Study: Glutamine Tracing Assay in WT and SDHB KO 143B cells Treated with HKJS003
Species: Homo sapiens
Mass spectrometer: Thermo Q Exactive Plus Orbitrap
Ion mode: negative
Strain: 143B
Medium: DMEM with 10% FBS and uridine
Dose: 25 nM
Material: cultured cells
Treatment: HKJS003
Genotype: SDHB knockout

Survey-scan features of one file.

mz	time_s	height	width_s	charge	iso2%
91.021	173	2.7e5	279	-	-
146.965	174	3.3e5	32	-	-
159.102	174	5.0e4	104	-	-
101.060	176	3.6e5	108	-	-
225.089	176	1.2e5	4	-	-
117.019	176	1.0e5	13	-	-
204.088	176	8.1e4	67	-	-
131.070	176	7.0e4	32	-	-
147.030	176	6.6e4	6	-	-
169.051	176	6.2e4	6	-	-
158.035	176	5.5e4	6	-	-
113.060	176	5.4e4	144	-	-
226.073	176	5.3e4	4	-	-
147.055	176	4.9e4	6	-	-
203.057	176	4.6e4	18	-	-
253.084	176	4.5e4	4	-	-
188.986	177	5.1e4	6	-	-
145.086	177	4.6e4	80	-	-
220.065	180	1.1e5	32	-	-
116.042	180	8.9e4	25	-	-
209.045	182	8.5e4	31	-	-
72.008	182	4.5e4	111	-	-
76.003	183	2.0e5	4	-	-
94.003	183	1.3e5	6	-	-
140.046	183	7.7e4	34	-	-
230.105	183	7.1e4	3	-	-
76.987	183	6.7e4	4	-	-
115.014	183	6.6e4	7	-	-
127.014	183	5.1e4	55	-	-
137.037	183	5.1e4	18	-	-
141.030	183	4.7e4	9	-	-
84.027	183	4.6e4	28	-	-
137.986	183	4.6e4	20	-	-
201.089	183	4.5e4	6	-	-
178.050	186	2.9e5	23	-	-
248.582	186	8.0e4	63	-	-
172.040	187	8.6e4	23	-	-
255.247	187	4.8e4	53	-	-
188.092	189	2.1e5	32	-	-
192.060	190	1.4e5	26	-	-
142.050	192	7.1e4	50	-	-
192.049	192	5.8e4	23	-	-
136.051	193	2.7e5	12	-	-
135.067	193	9.5e4	44	-	-
243.100	193	6.2e4	3	-	-
142.040	193	5.6e4	9	-	-
135.019	193	5.5e4	35	-	-
203.057	193	5.2e4	15	-	-
199.062	193	5.2e4	25	-	-
148.062	193	4.6e4	9	-	-
169.123	193	4.6e4	80	-	-
136.040	193	4.5e4	28	-	-
191.057	195	1.5e5	39	-	-
144.044	195	4.5e4	13	-	-
241.083	196	1.3e5	16	-	-
79.956	198	6.9e4	6	-	-
375.031	198	6.2e4	13	-	-
176.020	199	1.5e5	15	2	-
136.051	201	3.3e5	4	-	-
236.096	201	1.3e5	148	-	-
352.041	201	5.8e4	14	-	-
98.060	202	6.9e4	18	-	-
169.051	202	6.7e4	13	-	-
117.019	202	5.9e4	6	-	-
158.081	202	5.9e4	53	-	-
176.038	204	3.2e5	23	-	-
98.024	204	3.2e5	209	-	-
165.077	204	2.7e5	18	-	-
120.019	204	8.4e4	18	-	-
160.062	204	7.9e4	15	-	-
100.998	204	7.1e4	9	-	-
159.030	204	7.0e4	16	-	-
188.057	204	6.7e4	18	-	-
158.035	204	5.9e4	16	-	-
176.082	204	5.7e4	16	-	-
131.083	204	5.4e4	146	-	-
135.019	204	5.4e4	16	-	-
126.055	204	5.3e4	144	-	-
142.040	204	5.2e4	18	-	-
137.046	204	5.1e4	13	-	-
141.030	204	4.8e4	12	-	-
94.003	205	1.3e5	12	-	-
214.073	205	9.8e4	18	-	-
132.019	205	9.2e4	13	-	-
115.014	205	8.6e4	10	-	-
151.062	205	6.5e4	26	-	-
193.073	205	5.5e4	22	-	-
132.039	205	4.8e4	10	-	-
143.035	205	4.7e4	38	-	-
177.041	206	6.0e4	28	-	-
93.016	206	4.7e4	25	-	-
155.035	208	6.7e4	16	-	-
162.030	208	6.4e4	25	-	-
176.057	208	4.9e4	15	-	-
197.082	208	4.6e4	20	-	-
455.115	208	1.3e5	31	-	-
76.003	209	2.4e5	6	-	-
117.055	209	1.3e5	44	-	-
238.108	209	1.1e5	66	-	-
117.019	209	8.9e4	10	-	-
76.987	209	7.5e4	15	-	-
147.030	209	7.5e4	16	-	-
104.024	209	5.2e4	7	-	-
205.073	209	5.0e4	18	-	-
178.902	211	7.7e4	134	-	-
255.100	211	7.3e4	4	-	-
199.073	211	6.0e4	28	-	-
185.046	211	4.7e4	12	-	-
229.084	211	4.7e4	13	-	-
226.552	212	2.4e5	42	2	-
456.106	214	5.7e4	28	-	-
376.134	215	1.7e5	27	-	-
139.075	215	1.0e5	16	-	-
168.049	215	5.9e4	121	-	-
137.986	215	4.5e4	32	-	-
136.051	218	2.2e5	10	-	-
206.046	218	5.2e4	58	-	-
218.103	220	1.4e5	29	-	-
248.998	220	5.7e4	12	-	-
75.007	221	3.5e5	10	-	-
200.173	221	4.6e4	73	-	-
137.035	224	3.1e5	26	-	-
93.045	224	7.8e4	20	-	-
219.175	224	4.9e4	105	-	-
133.991	225	2.9e5	93	-	-
117.019	228	5.5e4	13	-	-
130.086	231	3.1e5	7	-	-
150.055	233	2.8e5	16	-	-
156.056	233	1.0e5	16	-	-
155.035	233	9.3e4	9	-	-
159.030	233	8.6e4	15	-	-
143.035	233	6.2e4	15	-	-
199.073	233	5.9e4	16	-	-
193.073	233	5.5e4	13	-	-
201.089	233	5.0e4	7	-	-
220.084	233	4.7e4	8	-	-
191.082	234	2.0e5	20	-	-
122.024	234	1.2e5	26	-	-
166.050	234	1.1e5	20	-	-
117.019	236	1.2e5	4	-	-
228.089	236	1.1e5	3	-	-
211.073	236	1.0e5	9	-	-
237.089	236	9.8e4	3	-	-
115.014	236	9.6e4	10	-	-
147.030	236	9.4e4	10	-	-
176.082	236	8.7e4	16	-	-
176.046	236	8.2e4	10	-	-
135.067	236	8.2e4	17	-	-
169.051	236	8.1e4	16	-	-
241.084	236	8.0e4	3	-	-
199.062	236	7.3e4	15	-	-
135.019	236	7.3e4	12	-	-
224.094	236	7.2e4	4	-	-
243.100	236	7.1e4	3	-	-
151.062	236	6.6e4	10	-	-
252.100	236	6.2e4	10	-	-
138.055	236	6.2e4	22	-	-
148.062	236	5.9e4	23	-	-
227.104	236	5.9e4	6	-	-
144.019	236	5.6e4	7	-	-
170.046	236	5.5e4	10	-	-
227.068	236	4.9e4	3	-	-
95.060	236	4.7e4	34	-	-
137.071	236	4.5e4	7	-	-
146.965	237	3.4e5	55	-	-
122.966	237	6.0e4	114	-	-
204.066	237	5.3e4	17	-	-
179.034	241	5.8e4	15	-	-
155.070	241	5.1e4	22	-	-
136.051	243	3.5e5	6	-	-
252.088	243	1.5e5	19	1	-
117.019	243	8.5e4	6	-	-
228.932	243	6.6e4	60	-	-
192.033	246	3.3e5	19	1	-
151.012	246	7.3e4	13	-	-
172.994	246	5.1e4	10	-	-
112.016	246	4.7e4	13	-	-
204.913	247	5.2e4	72	-	-
117.019	249	1.1e5	4	-	-
155.035	249	9.3e4	9	-	-
188.093	249	8.1e4	25	-	-
162.022	249	7.2e4	20	-	-
179.057	249	6.5e4	15	-	-
141.030	249	4.8e4	34	-	-
227.105	249	4.6e4	6	-	-
153.030	252	5.3e4	49	-	-
289.102	252	5.0e4	26	-	-
94.003	253	1.3e5	16	-	-
103.039	253	1.3e5	28	-	-
117.019	253	1.1e5	16	-	-
76.987	253	7.7e4	13	-	-
176.082	253	7.5e4	36	-	-
115.014	253	7.4e4	12	-	-
135.019	253	7.2e4	31	-	-
201.088	253	6.8e4	26	-	-
162.030	253	6.3e4	60	-	-
132.039	253	5.1e4	12	-	-
257.116	253	5.1e4	12	-	-
218.068	253	4.9e4	6	-	-
139.014	253	4.8e4	13	-	-
